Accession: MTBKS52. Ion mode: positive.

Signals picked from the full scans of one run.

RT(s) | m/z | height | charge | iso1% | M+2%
155 | 746.315 | 2.9e1 | - | - | -
155 | 344.072 | 4.8e1 | - | - | -
155 | 348.164 | 2.9e1 | - | - | -
155 | 402.215 | 1.4e1 | - | - | -
156 | 130.971 | 4.8e1 | - | - | -
156 | 434.136 | 4.3e1 | - | - | -
156 | 368.082 | 7.5e1 | - | - | -
156 | 141.962 | 3.4e1 | - | - | -
156 | 221.077 | 2.1e1 | - | - | -
157 | 281.088 | 2.0e1 | - | - | -
157 | 130.016 | 1.4e1 | - | - | -
157 | 215.133 | 2.3e1 | - | - | -
157 | 143.118 | 1.7e1 | - | - | -
158 | 200.141 | 1.7e1 | - | - | -
159 | 155.036 | 7.3e1 | - | - | -
159 | 318.182 | 5.4e1 | - | - | -
159 | 157.136 | 3.5e1 | - | - | -
159 | 155.033 | 6.5e1 | - | - | -
159 | 382.150 | 3.9e1 | - | - | -
159 | 132.106 | 2.0e1 | - | - | -
161 | 130.972 | 4.5e1 | - | - | -
162 | 112.969 | 1.4e1 | - | - | -
162 | 376.156 | 2.8e1 | - | - | -
163 | 158.002 | 3.1e1 | - | - | -
163 | 111.984 | 1.4e1 | - | - | -
164 | 173.128 | 5.4e1 | - | - | -
164 | 290.157 | 3.3e1 | - | - | -
164 | 132.105 | 2.5e1 | - | - | -
164 | 279.126 | 7.1e1 | - | - | -
165 | 128.955 | 4.0e1 | - | - | -
165 | 171.028 | 2.0e1 | - | - | -
165 | 360.208 | 3.7e1 | - | - | -
165 | 158.082 | 3.4e1 | - | - | -
166 | 159.025 | 2.3e1 | - | - | -
166 | 516.202 | 6.8e1 | 1 | 33 | -
166 | 159.031 | 4.3e1 | - | - | -
166 | 274.171 | 2.6e1 | - | - | -
166 | 308.083 | 2.5e1 | - | - | -
166 | 157.133 | 2.5e1 | - | - | -
167 | 260.153 | 8.1e1 | - | - | -
167 | 130.970 | 4.5e1 | - | - | -
167 | 143.124 | 2.1e1 | - | - | -
167 | 242.144 | 3.9e1 | - | - | -
168 | 158.078 | 3.3e1 | - | - | -
168 | 156.967 | 1.3e1 | - | - | -
169 | 186.956 | 2.1e1 | - | - | -
169 | 102.020 | 1.7e1 | - | - | -
170 | 248.139 | 4.2e1 | - | - | -
171 | 259.033 | 6.1e1 | - | - | -
172 | 143.119 | 1.9e1 | - | - | -
173 | 189.121 | 6.0e1 | - | - | -
173 | 130.967 | 4.1e1 | - | - | -
173 | 158.003 | 3.9e1 | - | - | -
175 | 179.127 | 6.4e1 | - | - | -
175 | 229.148 | 5.3e1 | - | - | -
176 | 328.184 | 2.6e1 | - | - | -
176 | 332.040 | 1.5e1 | - | - | -
177 | 435.126 | 4.0e1 | - | - | -
177 | 318.152 | 3.0e1 | - | - | -
177 | 111.023 | 2.6e1 | - | - | -
177 | 130.971 | 4.7e1 | - | - | -
177 | 321.072 | 3.8e1 | - | - | -
177 | 339.073 | 2.0e1 | - | - | -
177 | 417.218 | 1.5e1 | - | - | -
178 | 431.178 | 1.7e1 | - | - | -
178 | 127.040 | 1.5e1 | - | - | -
178 | 358.177 | 2.0e1 | - | - | -
178 | 446.218 | 1.5e1 | - | - | -
179 | 186.954 | 2.3e1 | - | - | -
181 | 347.032 | 4.4e1 | - | - | -
181 | 105.073 | 3.3e1 | - | - | -
182 | 299.093 | 4.0e1 | - | - | -
182 | 373.223 | 3.0e1 | - | - | -
182 | 303.102 | 2.3e1 | - | - | -
184 | 169.050 | 2.7e1 | - | - | -
185 | 141.965 | 3.7e1 | - | - | -
185 | 434.147 | 3.2e1 | - | - | -
185 | 236.144 | 6.8e1 | - | - | -
185 | 450.123 | 2.9e1 | - | - | -
186 | 218.112 | 2.1e1 | - | - | -
186 | 130.013 | 1.7e1 | - | - | -
186 | 490.142 | 3.5e1 | - | - | -
186 | 166.081 | 1.8e1 | - | - | -
186 | 102.023 | 1.4e1 | - | - | -
187 | 128.953 | 3.7e1 | - | - | -
187 | 348.162 | 2.8e1 | - | - | -
188 | 158.002 | 3.1e1 | - | - | -
188 | 186.954 | 2.4e1 | - | - | -
189 | 158.006 | 2.9e1 | - | - | -
189 | 466.071 | 4.8e1 | - | - | -
190 | 111.022 | 2.5e1 | - | - | -
190 | 141.961 | 3.7e1 | - | - | -
190 | 116.077 | 1.6e1 | - | - | -
191 | 146.062 | 7.5e1 | - | - | -
191 | 339.963 | 1.6e1 | - | - | -
192 | 413.118 | 5.7e1 | - | - | -
192 | 190.074 | 3.1e1 | - | - | -
193 | 165.056 | 6.0e1 | - | - | -
193 | 427.046 | 3.6e1 | - | - | -
193 | 231.057 | 5.5e1 | - | - | -
